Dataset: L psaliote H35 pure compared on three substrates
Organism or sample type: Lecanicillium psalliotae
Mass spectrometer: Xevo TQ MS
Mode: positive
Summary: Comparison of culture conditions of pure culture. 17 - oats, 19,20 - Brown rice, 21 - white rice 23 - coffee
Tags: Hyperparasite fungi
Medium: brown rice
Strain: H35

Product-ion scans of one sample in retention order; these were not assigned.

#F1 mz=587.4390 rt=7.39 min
138.0907 <52.7%>
194.0759 <63.5%>
247.0524 <52.7%>
301.3107 <55.4%>
400.2009 <100.0%>
447.3226 <45.9%>
462.2525 <97.3%>
463.2182 <60.8%>
491.3108 <45.9%>
569.4491 <82.4%>

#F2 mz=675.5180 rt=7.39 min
100.1164 <16.9%>
358.2574 <32.9%>
529.3747 <24.0%>
533.3143 <17.4%>
597.3281 <23.1%>
631.6049 <22.6%>
645.3813 <16.9%>
645.4515 <16.9%>
660.5909 <16.9%>
675.5125 <100.0%>

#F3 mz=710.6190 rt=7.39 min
266.2475 <32.1%>
276.2624 <100.0%>
276.2813 <25.6%>
398.2218 <31.3%>
523.3153 <37.3%>
530.4955 <36.7%>
552.3353 <45.1%>
608.3688 <23.7%>
664.4453 <27.2%>
680.4000 <24.4%>

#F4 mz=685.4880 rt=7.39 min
141.0529 <7.7%>
266.0829 <39.2%>
294.0722 <100.0%>
345.2534 <9.5%>
465.3078 <21.9%>
529.2578 <13.6%>
564.2706 <7.7%>
641.4179 <6.6%>
651.5223 <7.0%>
669.5172 <12.7%>

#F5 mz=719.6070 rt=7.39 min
260.0918 <59.7%>
308.1335 <21.7%>
362.1941 <27.5%>
381.2621 <59.3%>
543.3864 <22.7%>
577.5176 <100.0%>
578.5173 <23.8%>
616.3997 <21.7%>
659.5226 <68.7%>
660.5239 <45.4%>

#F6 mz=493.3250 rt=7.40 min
112.0756 <10.8%>
353.1956 <9.3%>
355.2185 <31.9%>
411.1617 <10.2%>
439.1994 <14.6%>
450.3091 <9.7%>
451.3097 <81.2%>
452.3147 <23.9%>
478.3936 <11.6%>
493.3273 <100.0%>

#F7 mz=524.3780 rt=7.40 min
147.1150 <33.1%>
248.0574 <25.2%>
309.1325 <28.1%>
336.1680 <31.7%>
378.4297 <31.7%>
401.2627 <100.0%>
401.3127 <28.8%>
419.2739 <30.2%>
483.3055 <40.3%>
483.4697 <46.8%>

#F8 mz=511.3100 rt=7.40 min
216.1408 <41.5%>
347.1485 <92.7%>
451.3326 <100.0%>
457.2650 <51.3%>
469.3590 <46.3%>
478.2935 <97.6%>
479.2675 <72.8%>
479.2893 <98.3%>
493.2040 <59.8%>
498.3638 <58.6%>

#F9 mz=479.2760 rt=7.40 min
83.0832 <59.2%>
219.1646 <64.2%>
241.0817 <43.2%>
265.2600 <100.0%>
283.1638 <49.4%>
339.2364 <43.2%>
378.3291 <57.9%>
439.2110 <49.4%>
451.2902 <50.4%>
458.3026 <56.8%>

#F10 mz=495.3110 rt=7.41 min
236.1562 <2.7%>
313.1565 <1.9%>
355.2206 <6.4%>
383.1483 <5.7%>
394.2820 <5.8%>
413.2811 <1.8%>
421.2691 <1.4%>
439.2051 <2.7%>
480.3631 <5.7%>
495.3068 <100.0%>

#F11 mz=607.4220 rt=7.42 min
83.0866 <11.5%>
439.1961 <19.5%>
439.2126 <13.1%>
439.3697 <11.7%>
495.2616 <100.0%>
495.2822 <56.0%>
496.2686 <60.5%>
496.5630 <14.0%>
551.3265 <51.5%>
552.3472 <15.1%>

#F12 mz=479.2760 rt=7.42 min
195.1160 <92.5%>
201.1661 <49.1%>
301.0916 <56.6%>
362.1247 <100.0%>
362.3472 <60.4%>
383.2946 <45.3%>
418.3171 <81.2%>
438.3039 <41.5%>
439.1946 <41.5%>
451.2758 <90.6%>

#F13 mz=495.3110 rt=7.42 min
236.1525 <20.9%>
299.1526 <9.1%>
325.2185 <12.4%>
455.2880 <11.2%>
457.2851 <16.9%>
463.3143 <12.6%>
479.3409 <10.0%>
480.3593 <18.3%>
480.3818 <14.4%>
495.3064 <100.0%>

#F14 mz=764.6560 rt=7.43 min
102.1282 <100.0%>
211.1438 <9.4%>
341.1000 <6.9%>
361.2960 <7.3%>
445.2676 <7.8%>
573.3519 <6.3%>
686.4485 <7.0%>
692.3780 <6.5%>
722.4688 <7.9%>
723.3530 <7.6%>

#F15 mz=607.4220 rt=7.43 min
362.2562 <8.1%>
394.0447 <8.4%>
439.1968 <13.0%>
439.2240 <8.1%>
495.2664 <100.0%>
496.2589 <24.7%>
496.2816 <16.0%>
497.2758 <11.4%>
551.3273 <32.2%>
552.3287 <7.7%>

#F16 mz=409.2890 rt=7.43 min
141.0607 <14.7%>
173.0953 <21.8%>
189.0836 <15.3%>
215.1374 <16.9%>
227.1431 <20.5%>
267.1729 <100.0%>
268.1772 <33.8%>
285.1810 <26.4%>
381.2806 <20.2%>
391.2947 <48.9%>

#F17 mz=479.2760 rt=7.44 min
267.1752 <54.2%>
294.1862 <61.0%>
295.2628 <81.3%>
300.1905 <61.0%>
341.1696 <76.3%>
342.2696 <54.2%>
383.1506 <86.4%>
439.2015 <100.0%>
440.1927 <66.1%>
461.3604 <52.5%>

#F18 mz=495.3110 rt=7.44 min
236.1508 <26.7%>
343.3524 <10.7%>
343.4216 <10.7%>
383.1371 <16.0%>
419.2801 <10.2%>
439.2009 <33.4%>
480.3668 <10.5%>
480.3842 <13.8%>
483.3431 <12.5%>
495.3162 <100.0%>

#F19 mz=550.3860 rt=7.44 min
288.1818 <9.5%>
379.2919 <11.0%>
439.2020 <7.2%>
479.2727 <100.0%>
480.2737 <25.4%>
481.2941 <8.4%>
495.2672 <17.4%>
509.3213 <20.7%>
510.3286 <8.1%>
511.2964 <13.3%>

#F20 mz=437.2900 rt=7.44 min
213.1655 <46.7%>
254.1504 <33.3%>
281.1570 <38.4%>
283.1700 <34.7%>
295.1776 <38.4%>
297.1847 <86.0%>
383.1424 <48.8%>
395.3313 <87.0%>
397.3181 <37.5%>
421.3126 <100.0%>

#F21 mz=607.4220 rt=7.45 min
439.2025 <32.5%>
439.2261 <4.8%>
495.2663 <100.0%>
495.3022 <4.3%>
496.2717 <37.7%>
497.2727 <7.0%>
551.3256 <35.6%>
552.3317 <20.3%>
553.3367 <4.5%>
569.3950 <3.9%>

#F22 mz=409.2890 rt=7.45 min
121.1029 <8.7%>
173.0946 <26.7%>
191.1065 <11.7%>
267.1749 <100.0%>
268.1785 <27.3%>
282.1550 <10.8%>
285.1851 <8.6%>
295.2394 <7.2%>
391.2977 <30.0%>
392.2979 <7.5%>

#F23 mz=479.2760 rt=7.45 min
200.1281 <100.0%>
294.1836 <93.4%>
383.1350 <84.4%>
383.1545 <71.1%>
421.3073 <62.2%>
437.3645 <93.4%>
446.2198 <64.5%>
448.2663 <75.5%>
450.3268 <84.4%>
463.3206 <91.1%>

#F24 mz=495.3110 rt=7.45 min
174.0109 <14.9%>
236.1535 <100.0%>
245.1918 <20.7%>
283.3353 <33.2%>
327.0757 <41.8%>
383.1361 <49.8%>
413.2989 <14.4%>
439.2073 <40.9%>
480.3484 <37.1%>
480.3719 <27.2%>

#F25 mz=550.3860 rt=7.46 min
260.2437 <18.3%>
439.2003 <58.0%>
477.3089 <19.0%>
479.2751 <100.0%>
495.2571 <85.6%>
495.2878 <20.7%>
509.3248 <81.9%>
510.3220 <41.8%>
511.3023 <57.0%>
512.3207 <38.2%>

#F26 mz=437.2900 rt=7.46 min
155.0836 <31.7%>
245.1003 <26.9%>
264.1842 <25.8%>
292.1493 <25.8%>
313.1716 <34.6%>
315.1896 <25.1%>
395.3338 <23.4%>
397.3388 <100.0%>
407.2972 <62.2%>
437.2930 <52.1%>

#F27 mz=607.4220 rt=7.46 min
383.1336 <8.5%>
439.2055 <23.4%>
440.2037 <5.8%>
495.2663 <100.0%>
496.2652 <18.7%>
497.2687 <11.2%>
551.3304 <38.8%>
552.3295 <10.5%>
553.3395 <7.9%>
570.3690 <3.9%>

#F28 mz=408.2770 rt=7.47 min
171.0780 <14.6%>
173.0954 <16.8%>
255.1387 <14.6%>
267.1365 <20.7%>
267.1727 <100.0%>
268.1768 <20.7%>
281.1540 <67.4%>
282.1565 <17.4%>
283.1663 <15.2%>
391.3015 <30.0%>

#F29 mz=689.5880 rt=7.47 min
266.0733 <89.9%>
662.7326 <98.6%>
674.4185 <100.0%>

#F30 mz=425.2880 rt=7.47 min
147.1182 <47.3%>
255.1708 <43.9%>
265.1559 <38.5%>
299.1615 <48.0%>
300.1705 <40.2%>
379.2919 <38.0%>
381.3268 <42.4%>
397.3089 <55.7%>
407.3022 <100.0%>
408.3015 <37.4%>

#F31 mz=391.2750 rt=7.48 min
183.1149 <26.3%>
211.1481 <92.5%>
213.1239 <47.9%>
265.1571 <79.5%>
267.1696 <100.0%>
268.1811 <66.8%>
306.3756 <26.3%>
364.3138 <58.3%>
365.3249 <35.5%>
373.2917 <53.2%>

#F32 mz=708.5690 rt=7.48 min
333.0864 <34.5%>
495.2447 <28.8%>
495.2673 <65.7%>
496.2773 <18.2%>
551.3441 <44.6%>
552.3424 <35.4%>
607.3926 <100.0%>
608.3958 <41.9%>
663.4406 <32.7%>
663.4667 <20.4%>

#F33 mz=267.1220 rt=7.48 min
143.0773 <45.8%>
157.1024 <66.7%>
173.0976 <99.8%>
187.1153 <33.3%>
197.1384 <34.7%>
211.1457 <37.5%>
225.1319 <95.8%>
226.0659 <72.2%>
233.1213 <44.4%>
249.1675 <100.0%>

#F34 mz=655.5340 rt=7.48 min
184.0739 <12.0%>
280.1190 <67.2%>
320.2249 <11.4%>
375.2484 <100.0%>
472.2330 <10.0%>
472.2985 <17.0%>
534.3590 <8.6%>
538.2814 <8.9%>
590.4771 <8.6%>
636.5748 <18.1%>

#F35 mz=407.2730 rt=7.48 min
173.1025 <22.9%>
184.1208 <22.5%>
267.1685 <100.0%>
267.1813 <24.7%>
281.1536 <55.0%>
282.1510 <26.2%>
349.2491 <24.4%>
363.3000 <23.6%>
374.2954 <32.4%>
391.3000 <57.0%>

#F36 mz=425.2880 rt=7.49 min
137.1010 <33.2%>
215.1382 <42.3%>
253.1624 <44.8%>
265.1687 <37.5%>
299.1621 <75.5%>
300.1625 <34.9%>
392.3042 <50.8%>
407.2933 <100.0%>
408.2954 <34.6%>
409.3102 <54.6%>

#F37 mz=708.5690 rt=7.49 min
333.0444 <19.3%>
333.0843 <20.4%>
495.2812 <31.9%>
496.2669 <20.0%>
551.3268 <63.5%>
552.3326 <33.0%>
607.3903 <100.0%>
608.3971 <53.2%>
663.4548 <54.9%>
664.4588 <19.2%>

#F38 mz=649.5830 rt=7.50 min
263.2370 <27.5%>
337.2693 <74.5%>
355.2768 <29.6%>
369.3008 <51.9%>
439.2079 <34.0%>
495.2581 <100.0%>
495.2772 <35.7%>
551.3280 <79.5%>
552.3380 <63.9%>
608.3843 <27.2%>

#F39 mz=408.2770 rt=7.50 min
161.0956 <39.9%>
161.1350 <48.3%>
169.1024 <35.8%>
197.1163 <46.0%>
201.1201 <61.4%>
267.1729 <39.7%>
314.3453 <39.5%>
353.2828 <39.0%>
391.2964 <100.0%>
392.2946 <32.5%>

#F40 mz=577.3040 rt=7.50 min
81.0669 <73.2%>
112.0853 <61.0%>
211.1533 <76.8%>
245.2286 <57.3%>
262.2234 <100.0%>
375.2424 <42.7%>
451.2818 <54.9%>
521.2964 <46.3%>
559.2726 <54.9%>
572.1706 <50.0%>

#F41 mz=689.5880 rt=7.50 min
558.4622 <100.0%>
585.4665 <94.3%>
681.9561 <69.3%>
689.5951 <95.4%>

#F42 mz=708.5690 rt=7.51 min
495.2711 <46.2%>
496.2653 <29.3%>
551.3249 <80.5%>
552.3244 <48.4%>
607.3906 <100.0%>
608.3920 <37.9%>
663.4467 <52.9%>
663.4877 <21.6%>
664.4395 <35.4%>
664.4756 <22.9%>

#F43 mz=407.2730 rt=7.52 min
173.0953 <62.9%>
209.1343 <64.8%>
230.2012 <72.2%>
263.1420 <64.7%>
265.1562 <65.5%>
267.1763 <67.6%>
284.1809 <100.0%>
315.2329 <79.1%>
389.2828 <98.7%>
391.2975 <97.6%>

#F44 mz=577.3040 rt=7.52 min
135.1186 <57.2%>
171.0748 <60.0%>
262.2139 <62.8%>
402.2053 <41.4%>
409.1909 <48.6%>
528.2899 <60.0%>
558.3911 <71.5%>
562.5239 <77.1%>
575.4094 <100.0%>
575.5009 <42.9%>

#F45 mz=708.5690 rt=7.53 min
495.2427 <48.3%>
495.2728 <24.5%>
496.2650 <30.6%>
551.3309 <59.9%>
553.3395 <21.3%>
607.3655 <16.4%>
607.3944 <100.0%>
608.3926 <63.8%>
663.4495 <96.0%>
664.4554 <56.3%>

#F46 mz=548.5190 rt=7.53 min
247.2420 <3.7%>
259.2411 <18.7%>
260.2445 <5.0%>
272.2544 <12.7%>
276.2685 <100.0%>
277.2706 <24.6%>
294.2775 <11.5%>
368.3168 <5.2%>
495.2647 <7.2%>
530.4908 <11.4%>

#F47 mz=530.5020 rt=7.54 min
105.0687 <3.1%>
259.2456 <18.2%>
260.2422 <4.4%>
272.0378 <2.8%>
276.2679 <100.0%>
277.2718 <22.2%>
278.2673 <4.2%>
491.3056 <3.9%>
493.3024 <2.8%>
530.4941 <92.9%>

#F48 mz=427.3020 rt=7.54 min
159.1161 <58.8%>
201.1281 <33.1%>
207.1000 <68.2%>
237.1400 <89.6%>
250.1630 <29.4%>
257.1799 <45.6%>
381.3134 <100.0%>
382.3178 <31.9%>
398.3067 <31.3%>
409.2777 <48.7%>

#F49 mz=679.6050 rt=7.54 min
245.2285 <17.4%>
337.2782 <55.1%>
338.2704 <16.3%>
339.2886 <100.0%>
340.2921 <17.1%>
372.3232 <16.3%>
527.5482 <13.3%>
552.3076 <13.5%>
602.5227 <30.4%>
631.4077 <20.1%>

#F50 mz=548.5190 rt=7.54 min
259.2407 <16.8%>
272.2564 <12.2%>
276.2690 <100.0%>
277.2714 <17.7%>
294.2772 <10.3%>
368.3116 <6.1%>
495.2633 <5.5%>
509.2827 <5.2%>
530.4953 <10.6%>
531.4967 <6.1%>

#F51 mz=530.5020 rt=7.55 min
105.0733 <3.5%>
107.0865 <2.3%>
133.0997 <2.4%>
147.1125 <4.7%>
259.2398 <19.4%>
260.2425 <2.1%>
276.2684 <100.0%>
277.2711 <21.9%>
473.3021 <2.6%>
530.4942 <67.9%>

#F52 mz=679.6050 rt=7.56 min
109.0985 <15.3%>
276.0783 <28.3%>
280.2665 <13.9%>
284.0964 <15.6%>
316.2267 <15.3%>
337.2692 <60.8%>
339.2887 <100.0%>
340.2928 <16.4%>
381.2947 <22.3%>
649.4429 <14.5%>

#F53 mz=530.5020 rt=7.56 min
259.2410 <17.2%>
276.2684 <100.0%>
277.2708 <20.8%>
278.2716 <2.4%>
473.3027 <3.3%>
491.3203 <3.1%>
493.2974 <2.3%>
493.3275 <4.1%>

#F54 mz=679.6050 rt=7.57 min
121.1006 <22.9%>
199.1486 <29.5%>
245.2357 <18.4%>
266.2568 <36.0%>
276.0802 <25.0%>
337.2726 <100.0%>
339.2717 <37.2%>
339.2943 <92.4%>
381.3059 <19.6%>
601.5227 <31.9%>

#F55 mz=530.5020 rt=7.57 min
259.2408 <11.4%>
276.2676 <100.0%>
277.2715 <13.9%>
362.3050 <2.4%>
493.3258 <2.4%>

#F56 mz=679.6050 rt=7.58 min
133.1031 <14.1%>
219.2157 <19.8%>
339.2875 <100.0%>
339.3105 <23.6%>
340.2903 <13.3%>
579.3172 <10.7%>
601.4821 <25.5%>
601.5191 <33.1%>
602.5383 <13.6%>
607.3785 <13.0%>

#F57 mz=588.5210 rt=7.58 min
169.9614 <42.0%>
431.2909 <37.6%>
439.2113 <29.6%>
473.3130 <34.6%>
475.0694 <64.2%>
491.2996 <54.1%>
491.3186 <76.6%>
495.2807 <100.0%>
503.2262 <22.2%>
521.4379 <24.1%>

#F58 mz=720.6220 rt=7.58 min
252.2004 <17.1%>
303.2163 <20.0%>
308.1888 <30.0%>
381.2607 <73.8%>
465.3636 <19.4%>
604.3831 <16.5%>
605.3954 <21.2%>
613.3611 <21.8%>
639.1848 <23.0%>
659.5263 <100.0%>

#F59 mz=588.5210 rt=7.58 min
249.2198 <35.8%>
371.2306 <41.4%>
431.2826 <65.2%>
463.2357 <34.9%>
473.2966 <82.2%>
491.3109 <100.0%>
495.2716 <86.4%>
514.9446 <42.3%>
551.3345 <51.4%>
571.4628 <43.2%>

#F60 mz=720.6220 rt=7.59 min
308.1896 <68.0%>
309.1846 <100.0%>
381.2560 <89.7%>
382.2731 <39.2%>
492.3749 <28.9%>
546.2891 <28.9%>
578.4954 <30.5%>
578.5267 <30.9%>
687.5588 <33.0%>
706.6749 <47.4%>
